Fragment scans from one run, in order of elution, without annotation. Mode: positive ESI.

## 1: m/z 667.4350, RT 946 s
654.9717 | 65
650.3268 | 100
624.2986 | 57
620.3867 | 92
614.0606 | 49
604.5264 | 65
586.9926 | 57
545.8943 | 51
541.8784 | 49
514.9456 | 57
484.4140 | 65
473.8966 | 49
419.1416 | 65
363.1431 | 81
358.2469 | 54
355.9896 | 49
341.0317 | 59
312.1776 | 54
296.1453 | 49
285.0315 | 49
283.2622 | 57
259.9939 | 57
191.0670 | 49
175.1300 | 54

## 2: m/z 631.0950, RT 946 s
613.5503 | 47
613.5198 | 47
604.3278 | 50
589.5399 | 97
506.3459 | 58
457.8573 | 53
343.2180 | 68
296.9932 | 61
284.2146 | 63
243.9384 | 47
151.0762 | 100
148.9821 | 47

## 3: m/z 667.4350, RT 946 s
650.6251 | 37
640.2722 | 51
614.0060 | 44
599.9629 | 44
583.4657 | 84
583.2527 | 32
582.2363 | 100
505.4207 | 35
452.3586 | 39
452.0087 | 37
283.1964 | 42
228.9896 | 32
215.1492 | 60

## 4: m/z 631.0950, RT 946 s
607.2033 | 39
590.5701 | 51
590.5487 | 37
589.5652 | 96
589.1972 | 37
549.9633 | 67
466.3493 | 41
438.6645 | 45
412.4974 | 53
390.7409 | 55
362.9356 | 37
323.1631 | 45
301.9027 | 55
279.1976 | 39
265.0471 | 47
258.9987 | 43
226.9589 | 47
217.0866 | 49
213.1133 | 69
174.0319 | 100
142.9375 | 55
132.9821 | 49

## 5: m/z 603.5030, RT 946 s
575.3455 | 54
437.0169 | 63
399.2665 | 51
343.8570 | 69
327.2558 | 51
287.0269 | 100
207.0974 | 57
159.0320 | 66

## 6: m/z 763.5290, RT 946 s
763.5335 | 100
729.6511 | 6
717.5213 | 8
693.3666 | 5
682.9846 | 5
678.5911 | 5
638.9860 | 5
370.3701 | 5
369.3824 | 7
327.8399 | 5
283.2600 | 15
135.0827 | 5
134.1090 | 12
101.0676 | 6
59.0499 | 5

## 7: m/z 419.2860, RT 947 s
403.0038 | 13
402.9799 | 6
402.9685 | 4
401.9890 | 64
400.9871 | 100
388.9209 | 4
385.3568 | 4
384.9531 | 6
378.2689 | 7
305.1700 | 27
191.1846 | 16
149.0305 | 4
149.0195 | 14
149.0139 | 4
133.1038 | 4

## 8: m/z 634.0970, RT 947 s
607.3480 | 77
606.3447 | 85
595.8016 | 69
594.5201 | 100
436.3868 | 100
406.0783 | 73
323.0404 | 100

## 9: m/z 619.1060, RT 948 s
619.1112 | 100
575.2148 | 35
475.1748 | 27
392.1473 | 23
356.9892 | 31
356.0635 | 29
284.2765 | 40
239.1499 | 55
141.9121 | 32

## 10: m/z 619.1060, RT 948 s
535.0488 | 39
375.2373 | 31
340.4196 | 45
312.2859 | 29
283.2652 | 40
239.1438 | 100

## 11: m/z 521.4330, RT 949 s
517.4980 | 100
495.1953 | 62
451.2088 | 90
440.9604 | 90
416.0388 | 76
394.9614 | 79
386.0807 | 83
289.2477 | 62
259.1197 | 72
161.0528 | 62
113.1108 | 69

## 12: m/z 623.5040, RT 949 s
623.5026 | 100
616.3423 | 11
582.9683 | 10
578.8849 | 29
568.0592 | 12
566.3713 | 10
532.3195 | 21
496.2696 | 10
493.2953 | 9
485.3156 | 11
428.9875 | 9
400.9817 | 10
295.1946 | 10
226.9635 | 12
205.0540 | 10

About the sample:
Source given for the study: cover crops
Study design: Root exudates of about 19 cover crop species were profiled by untapped LC-MS/MS in data-dependent acquisition mode. Each species has about three replicates, alongside pooled QC and blank samples. The design supports comparing exudate profiles between species.
Preparation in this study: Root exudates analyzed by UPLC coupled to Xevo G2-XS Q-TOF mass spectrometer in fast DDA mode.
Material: root exudate
Study: CoverCrop RootExudates LCMS/MS DDA
Tags: cover crops
